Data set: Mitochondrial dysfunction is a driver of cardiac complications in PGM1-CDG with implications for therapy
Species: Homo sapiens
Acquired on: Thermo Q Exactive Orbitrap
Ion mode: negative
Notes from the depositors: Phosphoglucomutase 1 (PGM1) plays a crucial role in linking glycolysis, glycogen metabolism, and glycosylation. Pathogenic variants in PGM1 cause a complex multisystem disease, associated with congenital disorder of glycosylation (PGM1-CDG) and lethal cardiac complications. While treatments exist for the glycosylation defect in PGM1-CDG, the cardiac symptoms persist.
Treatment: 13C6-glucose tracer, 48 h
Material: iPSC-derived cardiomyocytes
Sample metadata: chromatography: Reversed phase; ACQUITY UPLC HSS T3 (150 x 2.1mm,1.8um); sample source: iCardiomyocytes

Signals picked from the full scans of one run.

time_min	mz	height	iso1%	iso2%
29.23	479.385	5.9e5	-	-
29.24	130.944	1.6e7	-	-
29.24	268.228	7.6e6	17	-
29.24	185.155	1.9e6	-	-
29.24	304.204	5.3e5	-	-
29.26	330.228	1.3e6	-	-
29.26	424.343	8.3e5	-	-
29.27	258.207	6.7e5	-	-
29.28	100.934	6.8e6	-	-
29.28	116.928	6.1e6	-	-
29.28	447.322	2.1e6	29	-
29.28	353.199	2.1e6	16	-
29.29	427.281	4.4e6	23	-
29.29	385.306	3.3e6	20	-
29.29	325.285	1.7e6	21	-
29.30	367.259	3.0e6	-	-
29.30	252.160	2.2e6	15	-
29.33	75.009	2.0e6	-	-
29.35	365.280	6.2e6	21	-
29.35	412.270	2.3e6	24	-
29.35	320.306	2.0e6	21	-
29.35	415.317	1.3e6	26	-
29.35	380.327	1.1e6	32	-
29.35	347.269	1.0e6	23	-
29.35	293.186	6.0e5	-	-
29.35	309.254	5.3e5	-	-
29.36	368.243	9.2e5	25	-
29.38	393.311	5.4e5	-	-
29.39	371.291	1.3e7	21	2
29.39	397.226	9.5e5	-	-
29.40	130.944	1.5e7	-	-
29.40	284.222	3.0e6	16	-
29.40	334.238	2.7e6	23	-
29.40	441.333	7.4e5	22	-
29.40	180.176	5.1e5	-	-
29.41	386.290	3.9e6	24	-
29.41	414.333	6.2e5	-	-
29.43	464.302	7.2e5	28	-
29.43	354.311	5.5e5	-	-
29.43	385.343	5.3e5	-	-
29.44	369.275	4.4e6	20	-
29.44	429.297	9.7e5	23	-
29.48	402.276	6.0e5	-	-
29.48	332.243	5.7e5	-	-
29.49	357.275	5.7e6	21	-
29.49	313.238	8.7e5	-	-
29.49	578.491	5.7e5	45	-
29.49	361.270	5.2e5	-	-
29.50	223.170	7.6e5	-	-
29.50	491.349	5.4e5	-	-
29.51	353.280	2.3e6	22	-
29.51	297.254	5.7e5	-	-
29.51	421.226	5.5e5	-	-
29.52	222.314	3.4e6	-	-
29.52	382.259	8.2e5	-	-
29.54	323.189	5.3e5	-	-
29.54	337.285	1.7e6	19	-
29.54	397.307	1.4e6	-	-
29.55	221.308	3.6e6	-	-
29.55	341.127	2.2e6	-	-
29.55	536.407	9.1e5	-	-
29.55	373.270	5.6e5	-	-
29.56	366.264	1.5e6	22	-
29.56	542.454	5.7e5	-	-
29.57	451.354	9.5e5	30	-
29.58	250.144	2.3e6	15	-
29.58	449.302	2.0e6	27	-
29.58	529.302	1.8e6	30	-
29.58	359.254	1.1e6	-	-
29.58	415.353	9.9e5	27	-
29.58	281.106	5.0e5	-	-
29.59	221.308	5.1e6	-	-
29.60	293.179	3.8e6	15	4
29.60	220.302	1.2e6	-	-
29.61	430.365	5.5e6	25	-
29.62	370.343	1.2e6	24	-
29.62	270.207	1.1e6	-	-
29.64	295.202	1.2e6	17	-
29.64	466.365	5.3e5	-	-
29.65	130.944	1.2e7	-	-
29.65	262.181	7.9e5	-	-
29.66	199.170	3.6e6	13	-
29.67	297.243	2.9e6	19	-
29.67	421.307	1.3e6	27	-
29.68	130.944	1.2e7	-	-
29.69	324.253	1.2e6	19	-
29.71	362.254	3.3e6	21	-
29.71	430.328	1.2e6	-	-
29.72	439.317	1.3e6	27	-
29.72	327.179	1.0e6	-	-
29.73	205.160	9.0e6	15	-
29.73	269.187	6.4e5	-	-
29.73	165.041	5.8e5	-	-
29.75	379.296	1.2e6	-	-
29.76	346.249	1.7e6	20	-
29.76	455.349	5.4e5	-	-
29.78	428.313	1.1e6	22	-
29.79	414.286	9.0e5	24	-
29.79	319.227	6.2e5	-	-
29.80	380.280	6.2e6	23	-
29.80	192.139	9.1e5	-	-
29.80	354.264	8.4e5	22	-
29.80	320.259	6.5e5	-	-
29.80	399.286	9.8e5	24	-
29.80	498.355	5.1e5	-	-
29.81	413.301	1.6e7	24	3
29.81	130.944	1.3e7	-	-
29.81	389.257	1.5e6	19	34
29.82	272.223	3.5e6	16	-
29.82	139.076	2.7e6	9	-
29.82	213.197	5.5e5	-	-
29.83	296.222	2.5e6	20	-
29.83	482.360	5.1e5	-	-
29.84	422.338	5.5e5	-	-
29.85	340.248	1.0e6	-	-
29.86	284.222	5.6e6	17	-
29.87	330.228	8.4e5	-	-
29.87	247.170	5.3e5	-	-
29.87	320.199	5.3e5	-	-
29.88	653.301	7.0e5	33	-
29.89	400.306	5.2e6	22	-
29.89	407.291	1.2e6	25	-
29.89	347.269	7.7e5	22	-
29.90	429.333	1.9e6	21	-
29.92	129.056	2.2e6	-	-
29.92	453.333	2.0e6	24	-
29.92	462.151	6.1e5	-	-
29.92	500.370	5.3e5	-	-
29.93	297.254	1.2e6	21	-
29.93	441.297	9.6e5	28	18
29.93	227.213	7.2e5	-	-
29.94	433.307	1.8e6	27	-
29.94	424.343	1.6e6	25	11
29.94	337.205	9.9e5	-	-
29.95	421.379	2.3e6	26	-
29.96	362.269	7.1e5	-	-
29.97	397.307	2.3e6	27	-
29.97	424.306	9.4e5	-	-
29.98	371.291	2.6e6	19	-
29.98	335.269	1.1e6	22	-
30.00	337.285	1.3e6	21	-
30.01	307.194	6.1e5	-	-
30.02	550.459	1.2e6	31	-
30.03	130.944	1.1e7	-	-
30.03	485.359	1.1e6	26	-
30.05	339.199	1.1e7	-	-
30.05	531.318	5.2e5	-	-
30.06	461.152	3.7e6	-	-
30.06	505.302	2.1e6	26	-
30.06	483.344	1.4e6	27	-
30.07	401.130	1.6e6	-	-
30.07	413.338	1.2e6	27	-
30.07	353.316	7.0e5	-	-
30.08	380.280	1.2e7	23	3
30.08	340.202	2.2e6	-	-
30.08	320.259	8.8e5	27	-
30.08	192.139	8.2e5	-	-
30.08	356.235	6.3e5	37	37
30.09	376.270	3.1e6	30	-
30.09	509.289	5.7e5	-	-
30.10	368.280	1.4e6	18	-
30.10	381.231	6.2e5	-	-
30.11	467.349	1.2e6	26	-
30.13	272.223	2.4e6	16	-
30.13	653.301	7.1e5	34	-
30.13	484.376	5.7e5	-	-
30.15	299.233	4.2e6	19	-
30.15	271.227	2.7e6	19	14
30.15	429.297	1.4e6	22	-
30.15	342.264	1.1e6	26	-
30.16	369.275	2.4e6	19	-
30.17	455.327	7.3e5	30	-
30.19	249.336	9.5e5	-	-
30.20	238.343	4.5e6	13	-
30.20	142.124	4.1e6	10	-
30.20	250.342	3.7e6	-	-
30.20	405.287	1.7e6	24	-
30.20	225.186	1.4e6	18	-
30.20	376.262	1.2e6	28	32
30.21	283.238	4.5e6	16	-
30.21	197.155	2.0e6	14	-
30.21	237.336	1.3e6	-	-
30.21	405.311	6.4e5	-	-
30.21	340.285	5.3e5	-	-
30.22	365.280	1.8e6	24	-
30.22	481.328	1.3e6	34	-
30.22	386.290	7.5e5	24	74
30.24	332.270	7.7e5	-	-
30.24	493.328	7.0e5	-	-
30.24	251.346	5.8e5	-	-
30.25	393.311	2.2e6	25	-
30.25	441.369	7.7e5	27	-
30.25	487.354	5.4e5	-	-
30.26	411.286	8.2e5	28	-
30.27	299.258	1.3e6	-	-
30.27	319.227	1.3e6	22	-
30.27	442.292	5.8e5	-	-
30.28	384.253	5.0e5	-	-
30.29	213.186	1.0e6	16	-
30.29	345.193	6.3e5	-	-
